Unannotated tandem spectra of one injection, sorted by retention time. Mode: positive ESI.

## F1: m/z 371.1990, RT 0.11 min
peakList <- data.frame(mz_array = c(59.0617, 371.1942, 259.1893, 268.9747, 266.9738, 129.0528, 111.0404, 166.9477, 101.0620, 248.9111),
  intensity_array = c(1.00, 0.76, 0.22, 0.15, 0.13, 0.11, 0.11, 0.09, 0.09, 0.06))

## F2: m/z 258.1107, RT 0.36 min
peakList <- data.frame(mz_array = c(104.1046, 124.9964, 184.0680, 86.0953, 166.0578, 98.9822, 60.0818, 71.0729, 240.0922, 199.0307),
  intensity_array = c(1.00, 0.76, 0.46, 0.28, 0.26, 0.12, 0.11, 0.06, 0.03, 0.03))

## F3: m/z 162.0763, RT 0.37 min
peakList <- data.frame(mz_array = c(84.0427, 116.0668, 130.0457, 102.0890, 56.0508, 120.9628, 145.0441, 58.0655, 59.0741, 85.0275),
  intensity_array = c(1.00, 0.55, 0.49, 0.27, 0.26, 0.18, 0.15, 0.06, 0.04, 0.04))

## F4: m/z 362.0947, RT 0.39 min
peakList <- data.frame(mz_array = c(280.0916, 165.9669, 263.9426, 362.0937, 221.0191, 198.9753, 222.0108, 181.9598, 280.0122, 112.8951),
  intensity_array = c(1.00, 0.75, 0.44, 0.41, 0.39, 0.21, 0.21, 0.21, 0.18, 0.17))

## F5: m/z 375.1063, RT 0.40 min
peakList <- data.frame(mz_array = c(375.1060, 112.8955, 292.8756, 276.9013, 136.9390, 222.0136, 250.0576, 237.9892, 189.9651, 114.8924),
  intensity_array = c(1.00, 0.24, 0.22, 0.15, 0.04, 0.02, 0.01, 0.01, 0.01, 0.01))

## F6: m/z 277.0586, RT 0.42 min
peakList <- data.frame(mz_array = c(277.0586, 112.8962, 136.9413, 157.0473),
  intensity_array = c(1.00, 0.14, 0.01, 0.01))

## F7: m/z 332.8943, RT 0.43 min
peakList <- data.frame(mz_array = c(136.9401, 234.9170, 332.8933, 168.9476),
  intensity_array = c(1.00, 0.82, 0.33, 0.03))

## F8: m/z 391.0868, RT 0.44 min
peakList <- data.frame(mz_array = c(391.0865, 292.8771, 112.8959, 149.0224, 266.0345, 136.9397, 237.9873, 114.8924, 333.1356, 265.8931),
  intensity_array = c(1.00, 0.12, 0.07, 0.04, 0.02, 0.02, 0.02, 0.01, 0.01, 0.01))

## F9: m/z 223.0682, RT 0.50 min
peakList <- data.frame(mz_array = c(223.0707, 149.0230, 177.0533, 134.0260, 195.0390, 121.0267, 98.0238, 93.0361, 106.0311, 165.1255),
  intensity_array = c(1.00, 0.73, 0.31, 0.11, 0.10, 0.07, 0.07, 0.06, 0.05, 0.05))

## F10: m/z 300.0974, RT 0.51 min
peakList <- data.frame(mz_array = c(265.1798, 283.1925, 261.9295, 265.1366, 283.1698, 254.0707, 174.9927, 263.9265, 119.0854, 239.9990),
  intensity_array = c(1.00, 0.63, 0.59, 0.44, 0.38, 0.37, 0.34, 0.30, 0.29, 0.28))

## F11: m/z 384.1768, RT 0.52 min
peakList <- data.frame(mz_array = c(384.1772, 367.2697, 321.1072, 349.1386, 74.0990, 275.0695, 247.0350, 367.1541, 147.0539, 346.3110),
  intensity_array = c(1.00, 0.19, 0.19, 0.15, 0.13, 0.11, 0.09, 0.07, 0.04, 0.03))

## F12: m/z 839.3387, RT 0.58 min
peakList <- data.frame(mz_array = c(453.1672, 425.1362, 839.3406),
  intensity_array = c(1.00, 0.31, 0.17))

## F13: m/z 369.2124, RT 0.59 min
peakList <- data.frame(mz_array = c(369.2154, 59.0631, 352.2010, 295.1457, 105.0712, 287.1526),
  intensity_array = c(1.00, 0.77, 0.10, 0.03, 0.03, 0.02))

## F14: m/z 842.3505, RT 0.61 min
peakList <- data.frame(mz_array = c(455.1687, 456.1685, 842.3465, 454.1703, 427.1356, 453.1705, 428.1389, 426.1362, 425.1359),
  intensity_array = c(1.00, 0.90, 0.58, 0.43, 0.31, 0.23, 0.22, 0.10, 0.06))

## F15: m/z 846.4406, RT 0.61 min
peakList <- data.frame(mz_array = c(415.2112, 432.2377, 846.4421, 119.0853, 281.1377, 135.0799),
  intensity_array = c(1.00, 0.55, 0.29, 0.10, 0.07, 0.03))

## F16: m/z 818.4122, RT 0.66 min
peakList <- data.frame(mz_array = c(415.2111, 432.2366, 818.4220, 387.1837, 404.2092, 119.0862, 453.1712, 281.1422, 135.0805, 281.1294),
  intensity_array = c(1.00, 0.58, 0.52, 0.22, 0.13, 0.08, 0.05, 0.03, 0.03, 0.03))

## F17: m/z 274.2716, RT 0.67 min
peakList <- data.frame(mz_array = c(274.2737, 212.2365, 257.1535, 257.2122, 239.1974, 221.1900, 239.1648, 170.0039, 257.1738, 170.1915),
  intensity_array = c(1.00, 0.44, 0.02, 0.02, 0.02, 0.01, 0.01, 0.01, 0.01, 0.01))

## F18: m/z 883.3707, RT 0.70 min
peakList <- data.frame(mz_array = c(453.1628, 883.3724, 469.1606, 455.1678, 454.1662, 437.1967),
  intensity_array = c(1.00, 0.31, 0.30, 0.04, 0.02, 0.02))

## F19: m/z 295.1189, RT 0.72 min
peakList <- data.frame(mz_array = c(295.1202, 133.0630, 278.1827, 221.1194, 222.1216, 277.1857, 162.1011, 221.0815, 277.1021, 277.1504),
  intensity_array = c(1.00, 0.86, 0.38, 0.22, 0.16, 0.13, 0.11, 0.11, 0.10, 0.10))

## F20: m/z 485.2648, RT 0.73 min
peakList <- data.frame(mz_array = c(485.2650, 71.0613, 351.1721, 335.1794, 133.0634, 350.1717, 425.1396, 483.7183, 467.2563, 426.1629),
  intensity_array = c(1.00, 0.22, 0.03, 0.02, 0.02, 0.02, 0.01, 0.01, 0.01, 0.01))

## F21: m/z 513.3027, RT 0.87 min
peakList <- data.frame(mz_array = c(453.1595, 513.2996, 496.2479, 379.1078, 319.0857, 415.2089, 99.0931, 245.0394, 496.3905, 289.0735),
  intensity_array = c(1.00, 0.93, 0.51, 0.14, 0.13, 0.09, 0.06, 0.06, 0.06, 0.05))

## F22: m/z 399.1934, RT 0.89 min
peakList <- data.frame(mz_array = c(399.1937, 343.1294, 317.1129, 287.0685, 119.0838, 227.0497, 338.9644, 250.0902, 283.1043, 175.0139),
  intensity_array = c(1.00, 0.83, 0.31, 0.21, 0.15, 0.13, 0.12, 0.11, 0.05, 0.05))

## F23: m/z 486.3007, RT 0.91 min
peakList <- data.frame(mz_array = c(486.2995, 88.1125, 469.1880, 383.1084, 469.3329, 469.2817, 469.3839, 102.1258, 71.0608, 72.0846),
  intensity_array = c(1.00, 0.24, 0.13, 0.03, 0.02, 0.02, 0.01, 0.01, 0.01, 0.01))

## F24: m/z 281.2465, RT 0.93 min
peakList <- data.frame(mz_array = c(151.0276, 150.0264, 149.0229, 133.0644, 207.0890, 281.2443, 206.0885, 135.0785, 121.0293, 205.0848),
  intensity_array = c(1.00, 0.84, 0.55, 0.30, 0.22, 0.11, 0.09, 0.05, 0.05, 0.05))

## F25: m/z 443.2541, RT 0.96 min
peakList <- data.frame(mz_array = c(443.2537, 59.0628, 119.0862, 398.2017, 135.0793, 133.0663, 120.0912, 147.1174, 264.1305, 101.1079),
  intensity_array = c(1.00, 0.20, 0.10, 0.02, 0.01, 0.01, 0.01, 0.01, 0.01, 0.01))

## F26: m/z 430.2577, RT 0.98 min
peakList <- data.frame(mz_array = c(430.2537, 88.1124, 413.1955, 133.0636, 251.1281, 279.1276, 413.2970, 119.0836, 395.1938, 413.2471),
  intensity_array = c(1.00, 0.81, 0.24, 0.20, 0.17, 0.09, 0.09, 0.07, 0.07, 0.05))

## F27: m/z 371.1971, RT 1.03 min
peakList <- data.frame(mz_array = c(371.1970, 268.2651, 59.0624, 175.0155, 315.1275, 275.2817, 353.1602, 136.0578, 353.3187, 312.8871),
  intensity_array = c(1.00, 0.58, 0.55, 0.09, 0.08, 0.06, 0.04, 0.03, 0.03, 0.03))

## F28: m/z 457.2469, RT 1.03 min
peakList <- data.frame(mz_array = c(440.2684, 180.9788, 423.2413, 198.9912, 311.1139, 59.0627, 337.2039, 161.1334, 423.2687, 397.2328),
  intensity_array = c(1.00, 0.42, 0.39, 0.34, 0.27, 0.16, 0.15, 0.13, 0.11, 0.10))

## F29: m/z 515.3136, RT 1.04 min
peakList <- data.frame(mz_array = c(515.3137, 59.0627, 237.1120, 352.1650, 416.2059, 498.2762, 334.1455, 101.1092, 457.3011, 101.1028),
  intensity_array = c(1.00, 0.08, 0.04, 0.04, 0.03, 0.02, 0.02, 0.02, 0.02, 0.02))

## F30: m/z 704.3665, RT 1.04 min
peakList <- data.frame(mz_array = c(646.3124, 704.3636, 313.3200, 687.4901, 119.0845, 512.2512, 386.1973, 392.2565),
  intensity_array = c(1.00, 0.71, 0.20, 0.05, 0.04, 0.03, 0.02, 0.02))

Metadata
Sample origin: Homo sapiens
Sample: strain: HuH-7 Lok; genotype: PPP1R3B knockdown (shRNA 2640); time: 24 h; medium: delipidated serum DMEM; material: cultured hepatoma cells; treatment: oleic acid 200 uM; method: positive mode QTOF lipidomics
Dataset: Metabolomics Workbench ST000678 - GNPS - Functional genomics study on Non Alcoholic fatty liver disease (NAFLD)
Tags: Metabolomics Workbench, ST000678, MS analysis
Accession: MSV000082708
